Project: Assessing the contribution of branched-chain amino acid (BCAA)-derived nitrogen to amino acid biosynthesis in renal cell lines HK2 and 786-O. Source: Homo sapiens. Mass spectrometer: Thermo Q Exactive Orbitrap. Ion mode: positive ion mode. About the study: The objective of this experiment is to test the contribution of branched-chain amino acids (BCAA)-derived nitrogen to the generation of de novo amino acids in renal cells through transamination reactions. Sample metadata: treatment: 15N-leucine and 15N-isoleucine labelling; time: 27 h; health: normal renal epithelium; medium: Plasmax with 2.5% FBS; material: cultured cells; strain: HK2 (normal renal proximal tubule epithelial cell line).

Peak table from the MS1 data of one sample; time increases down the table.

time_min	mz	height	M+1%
11.70	656.093	2.1e5	-
11.70	198.185	1.8e5	-
11.70	170.057	1.8e5	-
11.70	473.137	1.7e5	-
11.70	559.157	1.7e5	-
11.70	240.170	1.5e5	-
11.72	212.105	4.8e5	-
11.72	212.080	2.6e5	-
11.72	184.105	2.5e5	-
11.72	388.226	1.9e5	-
11.72	100.039	1.7e5	-
11.72	392.286	1.6e5	-
11.74	212.103	4.1e5	-
11.74	347.166	2.5e5	-
11.74	144.992	1.3e5	-
11.74	191.127	1.1e5	-
11.76	615.152	5.4e5	21
11.76	237.995	4.9e5	-
11.76	292.102	2.4e5	-
11.76	425.043	1.7e5	-
11.76	610.230	1.2e5	-
11.76	212.178	1.1e5	-
11.76	333.188	1.1e5	-
11.76	259.977	1.0e5	-
11.78	111.066	1.3e6	-
11.78	88.075	8.1e5	-
11.78	445.163	7.2e5	19
11.78	324.058	6.0e5	-
11.78	183.110	4.3e5	-
11.78	106.086	3.0e5	-
11.78	274.091	3.0e5	-
11.78	110.071	2.9e5	-
11.78	184.091	1.8e5	-
11.78	227.102	1.6e5	-
11.78	234.086	1.6e5	-
11.78	160.180	1.3e5	-
11.78	218.061	1.2e5	-
11.78	188.128	1.1e5	-
11.78	235.153	1.1e5	-
11.78	427.153	1.0e5	-
11.80	162.112	5.9e5	-
11.80	147.168	4.7e5	-
11.80	86.096	3.6e5	-
11.80	193.094	3.2e5	-
11.80	104.117	1.9e5	-
11.80	203.223	1.8e5	-
11.80	280.091	1.7e5	-
11.80	128.107	1.5e5	-
11.80	234.066	1.4e5	-
11.80	104.094	1.2e5	-
11.80	299.970	1.2e5	-
11.80	154.058	1.1e5	-
11.80	198.084	1.1e5	-
11.80	165.113	1.1e5	-
11.80	129.065	1.0e5	-
11.80	512.414	9.7e4	-
11.82	112.112	2.8e5	-
11.82	405.198	2.0e5	-
11.82	104.101	1.5e5	-
11.82	79.021	1.2e5	-
11.82	218.149	9.6e4	-
11.84	104.103	3.8e5	-
11.84	203.052	3.7e5	-
11.84	244.078	2.6e5	-
11.84	202.921	2.1e5	-
11.84	268.892	1.8e5	-
11.84	344.227	1.3e5	-
11.86	128.953	8.3e5	-
11.86	104.110	3.3e5	-
11.86	310.234	2.9e5	-
11.86	104.135	1.7e5	-
11.86	234.917	1.7e5	-
11.86	140.021	1.5e5	-
11.86	413.265	1.0e5	-
11.88	309.202	4.0e5	-
11.88	137.983	1.6e5	-
11.88	131.106	1.1e5	-
11.88	350.986	1.0e5	-
11.88	200.200	1.0e5	-
11.88	125.090	1.0e5	-
11.88	233.149	9.5e4	-
11.88	228.037	9.4e4	-
11.88	82.052	9.4e4	-
11.90	316.187	1.1e5	-
11.90	168.945	1.0e5	-
11.90	254.173	9.5e4	-
11.92	111.066	1.3e6	-
11.92	129.138	6.3e5	-
11.92	357.054	3.2e5	-
11.92	147.162	2.5e5	-
11.92	245.149	1.7e5	-
11.92	182.084	1.4e5	-
11.92	348.989	1.1e5	-
11.92	92.070	1.0e5	-
11.92	388.253	1.0e5	-
11.92	162.928	9.5e4	-
11.95	141.113	9.5e5	-
11.95	232.140	4.4e5	-
11.95	104.103	4.3e5	-
11.95	104.097	1.9e5	-
11.95	122.081	1.8e5	-
11.95	232.040	1.8e5	-
11.95	104.078	1.4e5	-
11.95	240.966	1.2e5	-
11.95	200.974	1.1e5	-
11.95	159.149	9.7e4	-
11.95	336.309	9.6e4	-
11.95	364.120	9.6e4	-
11.97	185.990	2.2e5	-
11.97	178.992	2.0e5	-
11.97	157.097	1.3e5	-
11.97	158.165	1.2e5	-
11.97	237.169	1.2e5	-
11.97	177.112	1.2e5	-
11.99	261.120	1.1e6	13
11.99	302.146	1.2e5	-
11.99	167.106	1.1e5	-
12.01	257.148	1.6e5	-
12.01	103.086	1.4e5	-
12.01	306.180	1.3e5	-
12.01	157.080	1.3e5	-
12.01	174.112	1.2e5	-
12.01	430.070	1.2e5	-
12.01	212.065	1.1e5	-
12.01	268.102	1.0e5	-
12.01	158.173	9.9e4	-
12.03	123.055	1.2e6	-
12.03	264.120	4.7e5	-
12.03	340.027	3.3e5	-
12.03	279.685	2.6e5	40
12.03	184.099	2.4e5	-
12.03	147.076	1.9e5	-
12.03	220.003	1.7e5	-
12.03	380.336	1.5e5	-
12.03	342.201	1.5e5	-
12.03	395.160	1.4e5	-
12.03	141.138	1.4e5	-
12.03	160.096	1.1e5	-
12.03	136.105	9.8e4	-
12.05	309.087	9.2e5	-
12.05	132.115	4.1e5	-
12.05	639.121	2.3e5	-
12.05	184.143	1.4e5	-
12.05	127.086	1.4e5	-
12.05	353.113	1.4e5	-
12.05	155.106	1.3e5	-
12.05	172.133	1.3e5	-
12.05	184.006	1.3e5	-
12.05	173.080	1.2e5	-
12.05	212.108	1.1e5	-
12.05	180.101	1.1e5	-
12.07	164.008	5.2e5	-
12.07	316.283	3.5e5	-
12.07	283.966	1.5e5	-
12.07	164.091	1.0e5	-
12.07	171.076	9.3e4	-
12.09	288.252	1.3e6	-
12.09	429.032	5.5e5	-
12.09	132.065	1.5e5	-
12.09	392.286	1.5e5	-
12.09	293.097	1.4e5	-
12.09	450.017	1.1e5	-
12.09	199.179	9.5e4	-
12.11	204.086	6.1e5	-
12.11	138.055	2.0e5	-
12.11	205.081	1.6e5	-
12.11	212.124	1.5e5	-
12.11	212.062	1.2e5	-
12.11	134.027	1.2e5	-
12.11	260.127	1.2e5	-
12.11	170.057	1.0e5	-
12.11	224.071	9.5e4	-
12.14	245.056	2.6e5	-
12.14	250.987	1.3e5	-
12.14	215.125	1.1e5	-
12.14	459.901	1.1e5	-
12.14	155.117	1.0e5	-
12.16	160.042	2.4e5	-
12.16	205.034	1.4e5	-
12.18	158.153	5.2e5	-
12.18	144.065	1.5e5	-
12.18	140.081	1.2e5	-
12.18	481.883	1.2e5	-
12.20	316.960	3.8e5	-
12.20	358.875	3.2e5	-
12.20	139.097	1.5e5	-
12.20	198.112	1.5e5	-
12.20	528.837	1.2e5	-
12.20	353.919	1.1e5	-
12.22	438.841	8.5e5	-
12.22	191.066	3.5e5	-
12.22	338.075	2.5e5	-
12.22	183.974	2.4e5	-
12.22	177.957	1.5e5	-
12.24	122.071	3.9e5	-
12.24	256.927	2.0e5	-
12.24	433.886	2.0e5	-
12.24	437.132	1.4e5	-
12.24	217.987	1.3e5	-
12.24	228.268	1.1e5	-
